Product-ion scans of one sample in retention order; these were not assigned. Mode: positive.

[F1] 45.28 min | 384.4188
212.241 44
300.325 3
323.289 3
328.392 4
340.400 3
356.421 24
366.419 100
367.339 17

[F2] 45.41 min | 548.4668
209.149 6
211.196 6
264.326 10
282.289 6
394.354 7
437.196 7
457.436 9
485.255 8
487.488 11
488.491 9
492.705 11
493.399 100
512.603 8
513.470 9
516.704 7
530.447 91
531.474 49
539.948 7

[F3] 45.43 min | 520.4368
151.156 7
193.170 5
220.252 5
251.140 5
264.280 37
282.311 6
336.315 3
447.400 10
464.401 6
465.291 4
474.382 10
478.462 3
484.542 4
485.424 5
490.584 7
502.451 100
503.382 33
504.325 4

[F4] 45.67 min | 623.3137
322.027 30
357.029 3
371.038 2
511.297 4
563.535 5
567.341 43
588.489 3
604.888 10
606.217 100

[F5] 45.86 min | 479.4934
123.154 3
140.083 100
141.088 6
391.402 2
405.392 14
406.486 2
419.491 5
421.403 5
423.230 14
424.248 2
434.366 12
443.482 7
461.404 60
462.378 45

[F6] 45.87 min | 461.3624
95.085 2
102.985 9
109.101 5
120.995 33
123.081 2
123.117 5
135.080 3
137.133 2
149.023 100
149.060 6
165.165 3
167.034 7
191.073 3
219.102 6
404.478 3
405.289 5

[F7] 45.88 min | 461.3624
85.111 34
99.089 20
121.010 10
141.092 44
149.032 14
155.187 23
166.981 15
191.037 14
209.068 17
289.095 40
293.201 4
303.132 14
307.211 100
308.191 4
321.206 76
405.398 12
443.402 36
444.358 8

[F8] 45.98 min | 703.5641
184.068 100
185.034 29
186.071 14
685.597 22
695.294 3

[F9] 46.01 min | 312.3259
97.102 14
137.153 11
163.125 7
182.995 8
195.196 12
200.041 14
214.263 20
239.301 8
241.216 16
245.241 9
250.276 7
257.234 16
271.275 12
276.269 17
284.328 28
294.330 79
295.251 100
304.743 7

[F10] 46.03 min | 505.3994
161.200 5
177.072 6
239.257 4
247.303 4
351.679 8
357.392 6
359.682 7
393.423 16
417.367 6
431.505 12
436.427 8
445.420 18
448.441 4
459.540 20
469.539 17
487.579 100
488.723 16
497.057 36

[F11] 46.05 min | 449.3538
85.086 41
86.101 17
99.070 29
100.087 17
123.103 7
141.121 100
142.116 73
143.136 17
150.028 8
151.121 8
289.156 47
290.165 95
291.136 100
307.186 11
308.150 33
309.193 43
391.396 14
431.392 52

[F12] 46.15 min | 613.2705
221.249 2
239.202 41
339.913 16
557.458 6
593.878 3
594.918 9
596.136 100

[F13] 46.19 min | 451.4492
109.103 8
111.088 6
123.102 13
125.133 9
137.166 9
139.090 7
140.160 8
151.095 19
155.204 6
165.114 8
179.195 8
193.143 12
309.320 8
391.434 8
395.396 6
415.474 12
433.398 100
434.403 6

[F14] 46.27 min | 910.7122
203.053 3
227.201 2
255.233 4
265.010 4
283.019 100
283.264 6
284.022 17
311.293 3
341.305 6
342.309 4
628.539 8
649.518 4
650.521 14

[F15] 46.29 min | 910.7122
282.993 34
284.056 7
628.582 9
629.641 6
649.542 17
650.534 100
651.547 56
668.618 4
823.739 2
875.665 2
893.636 3

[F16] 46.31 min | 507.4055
447.501 5
448.397 5
449.529 5
451.404 9
462.471 13
471.552 8
489.485 100
490.501 8

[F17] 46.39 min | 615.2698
240.284 9
241.304 7
340.046 5
341.095 6
342.044 13
502.513 3
557.638 2
559.576 4
596.573 7
598.104 100
598.792 6
607.121 3

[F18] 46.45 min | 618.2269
308.302 10
342.350 7
361.315 10
455.546 7
506.473 8
525.459 8
541.508 8
559.724 13
560.611 11
561.463 17
562.441 22
574.203 12
582.621 6
583.543 12
590.668 7
599.676 100
600.614 71
601.473 39

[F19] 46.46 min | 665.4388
146.982 22
149.060 4
347.264 4
394.289 3
429.275 3
479.227 4
495.266 7
497.237 12
535.298 13
540.475 37
541.478 100
551.329 12
553.298 12
591.359 24
607.388 9
609.368 4
627.118 3
647.421 30

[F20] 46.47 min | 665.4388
540.618 3
541.520 29
553.371 4
591.430 10
607.478 3
608.741 3
609.430 37
647.458 100
648.484 3

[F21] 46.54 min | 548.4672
204.948 4
211.212 4
237.232 4
282.342 6
457.508 16
473.118 5
476.950 5
489.980 8
490.589 7
493.271 99
494.068 5
502.479 7
503.449 5
512.614 12
513.444 4
530.530 100
531.437 35
532.459 7

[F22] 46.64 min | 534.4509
385.352 3
388.425 3
404.456 6
447.418 12
461.656 3
471.409 3
474.559 9
475.774 3
476.565 5
478.310 6
489.689 4
490.348 3
498.573 9
499.410 5
504.458 3
516.568 100
517.524 21
518.459 4

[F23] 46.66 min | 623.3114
249.267 4
267.238 57
321.989 37
567.328 20
604.127 3
604.733 3
606.150 100

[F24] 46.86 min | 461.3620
83.099 15
97.119 6
99.125 59
141.095 94
149.019 16
155.085 55
167.077 14
191.148 3
209.102 4
287.861 2
289.093 83
303.116 69
307.184 100
321.201 93
443.489 8

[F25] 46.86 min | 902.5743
95.085 4
133.086 4
184.074 7
199.169 5
227.201 100
228.204 21
255.232 6
273.967 3
283.264 4
295.884 2
309.283 3
332.798 2
352.998 3
446.431 2
587.237 2
640.827 2
801.826 2

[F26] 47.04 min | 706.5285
184.032 100
185.011 29
186.024 12
688.567 3

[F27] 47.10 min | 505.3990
217.271 3
221.245 3
327.337 3
329.406 3
335.223 5
347.402 3
359.268 3
377.440 7
417.514 6
420.301 4
435.689 5
445.433 6
447.445 11
449.413 18
459.457 5
469.686 8
487.545 100
497.071 20

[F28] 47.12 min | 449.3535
99.105 29
100.089 16
123.162 3
141.137 86
142.130 60
149.017 10
150.081 7
151.101 7
289.126 40
290.175 89
291.187 100
307.225 6
308.215 25
309.160 33
391.374 8
393.426 2
413.379 4
431.396 35

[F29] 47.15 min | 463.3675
99.079 34
100.048 18
142.113 34
155.132 19
156.148 22
289.189 20
290.160 36
291.153 35
304.201 29
305.158 32
308.190 22
309.186 30
322.259 19
323.273 22
351.233 21
407.373 31
445.436 100
446.275 20

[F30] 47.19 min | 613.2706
239.175 43
339.990 18
595.257 11
596.265 100

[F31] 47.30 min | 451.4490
97.135 5
99.063 8
111.131 9
123.108 14
125.080 11
137.106 7
140.147 5
151.116 19
155.148 6
165.176 11
179.209 7
193.192 13
207.246 5
309.344 6
395.221 5
415.470 20
433.487 100
434.423 6

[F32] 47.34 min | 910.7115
95.048 2
133.086 4
184.074 3
203.053 3
227.200 4
255.232 10
265.009 3
283.019 100
283.263 20
284.023 19
285.025 3
311.294 12
342.308 2
429.765 2
628.536 10
649.509 3
650.521 14
799.728 3

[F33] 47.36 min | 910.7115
255.318 7
283.081 48
284.176 4
311.367 5
369.265 3
626.575 3
627.618 3
628.673 10
629.641 12
648.717 3
649.565 22
650.583 100
651.591 58
669.742 4
875.826 3
880.605 7
893.025 4
893.875 7

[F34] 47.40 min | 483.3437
216.180 4
267.323 11
296.305 5
329.200 17
330.327 5
343.170 12
382.377 13
383.392 6
423.375 7
427.370 10
438.508 5
447.417 7
448.393 6
451.432 5
464.487 29
465.401 55
466.399 100
475.222 5

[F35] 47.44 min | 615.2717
239.203 26
240.228 8
241.251 5
339.972 6
341.055 6
342.029 14
502.674 3
559.341 3
596.951 10
598.091 100
606.953 4

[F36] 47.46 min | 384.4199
113.097 4
131.032 4
212.243 85
216.207 5
240.288 7
259.255 5
272.317 4
328.306 26
354.389 24
366.441 100
367.376 21

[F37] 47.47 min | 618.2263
104.107 14
123.117 7
136.105 6
142.160 6
166.210 6
198.875 7
228.740 8
247.166 6
281.249 7
453.995 6
465.795 6
618.228 100

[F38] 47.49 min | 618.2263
299.226 8
339.379 8
341.363 8
496.789 9
505.390 7
506.523 14
557.638 11
558.540 13
559.593 15
560.769 19
561.517 17
562.496 12
573.558 9
581.663 19
582.617 14
599.613 100
600.562 79
601.464 19

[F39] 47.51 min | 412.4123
123.135 10
146.161 5
149.144 2
167.195 12
285.307 3
286.296 2
301.261 9
338.413 19
352.366 4
356.417 3
359.401 11
370.390 3
376.689 6
377.415 100
380.355 2
393.846 8
394.478 77
395.404 61

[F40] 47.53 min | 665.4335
553.350 3
591.416 12
609.401 39
647.513 100

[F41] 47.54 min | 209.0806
139.155 4
149.037 100
151.183 2
167.123 43
190.163 6
191.056 83

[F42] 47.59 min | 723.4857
132.947 2
133.087 3
146.982 12
184.074 40
185.078 8
186.078 5
309.279 5
340.318 3
398.915 2
540.475 100
664.468 41

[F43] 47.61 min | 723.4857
184.106 4
538.568 4
540.602 4
664.526 100
665.482 8
667.325 2
704.910 2
705.852 7
706.667 6

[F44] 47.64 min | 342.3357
282.318 100

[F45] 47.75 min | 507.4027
165.199 2
365.357 2
395.237 2
409.332 7
447.325 6
448.378 4
449.495 5
451.433 11
461.449 28
462.374 94
471.551 7
489.530 100
490.572 5

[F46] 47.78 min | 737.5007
184.073 35
185.076 5
199.169 9
227.201 100
228.204 38
255.232 96
256.235 38
283.263 5
284.267 3
309.275 3

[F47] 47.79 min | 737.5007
184.046 14
227.195 100
228.244 15
255.202 96
256.227 27
283.233 7
284.311 3
359.160 3
552.566 18
596.573 13
639.560 3
661.703 7
677.662 5
678.631 3
679.581 4
717.592 2
719.668 10
720.594 4

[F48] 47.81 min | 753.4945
96.917 4
146.982 100
184.073 57
218.004 4
309.282 10
309.762 5
340.323 5
389.309 5
461.775 5
465.825 4
547.472 15
548.475 27
569.455 57
570.457 96
576.184 5
651.312 4
693.448 28
694.449 59

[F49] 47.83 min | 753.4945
379.469 4
384.464 2
392.436 4
569.457 4
570.567 15
655.658 3
693.437 15
694.492 100
695.644 4
697.524 2
706.613 3
718.417 3
734.933 3
735.785 13
736.667 4

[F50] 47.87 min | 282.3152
135.090 4
137.140 7
142.180 4
149.120 11
151.148 6
177.197 6
184.219 6
206.157 8
207.007 11
208.091 18
211.196 3
222.248 9
224.228 4
226.282 11
236.230 4
246.287 10
247.237 61
265.220 100

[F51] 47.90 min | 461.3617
99.119 47
141.122 78
149.022 7
155.146 61
167.146 3
287.889 5
289.143 100
301.953 2
303.169 79
307.204 41
321.243 30

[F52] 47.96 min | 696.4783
584.324 2
639.505 3
640.438 17
648.425 33
679.426 100

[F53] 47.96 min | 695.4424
184.074 84
185.077 28
186.077 20
363.172 15
403.203 16
459.265 10
471.192 9
479.235 20
480.242 23
495.267 9
509.246 11
527.256 100
535.297 48
536.305 14
583.318 39
591.360 40
639.383 9
647.419 17

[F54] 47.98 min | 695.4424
565.330 4
583.327 11
591.350 2
621.450 7
639.375 60
647.439 100
677.410 8

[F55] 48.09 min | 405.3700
149.184 3
167.163 2
247.250 2
251.296 2
279.291 3
289.285 3
293.258 100
294.249 10
387.389 24

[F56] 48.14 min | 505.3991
135.083 5
263.326 5
268.967 9
285.241 6
307.319 6
349.412 5
375.438 5
392.406 4
419.481 5
432.672 4
447.438 12
448.404 14
449.438 18
459.457 5
461.440 6
469.555 13
487.534 100
496.884 10

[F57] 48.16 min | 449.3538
85.113 34
99.089 25
100.122 14
141.123 94
142.153 68
143.120 18
149.025 10
150.079 11
150.986 7
289.299 40
290.166 91
291.113 100
307.196 8
308.196 27
309.272 36
391.410 14
413.399 6
431.413 62

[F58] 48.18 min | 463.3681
99.108 51
100.103 31
123.120 18
141.107 92
155.149 63
289.253 36
290.218 76
291.166 76
295.061 22
304.238 68
305.183 88
308.311 22
309.270 32
322.240 21
323.242 21
351.180 42
445.434 100
446.191 32

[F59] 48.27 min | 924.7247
133.086 27
171.138 50
172.140 6
177.112 6
184.074 7
199.169 20
227.201 100
228.204 20
255.232 43
256.235 13
265.037 6
283.263 92
284.267 28
309.278 43
310.281 16
343.192 6
595.305 6
760.525 6

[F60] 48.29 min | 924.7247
227.161 60
228.205 15
237.153 11
256.285 17
283.326 100
284.340 40
309.335 60
310.329 18
343.318 23
665.609 29
702.547 12
739.819 15
818.215 12
853.176 10
889.894 12
894.781 42
906.936 58
907.809 28

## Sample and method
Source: Homo sapiens
Mass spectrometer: LTQ Orbitrap Velos
Method: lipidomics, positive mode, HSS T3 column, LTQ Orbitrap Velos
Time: 48 h
Material: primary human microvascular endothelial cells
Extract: MPLEx chloroform phase (lipids)
Treatment: mock infection
Study: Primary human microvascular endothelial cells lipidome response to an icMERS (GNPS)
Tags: omics, lipidomics, MERS-CoV
Repository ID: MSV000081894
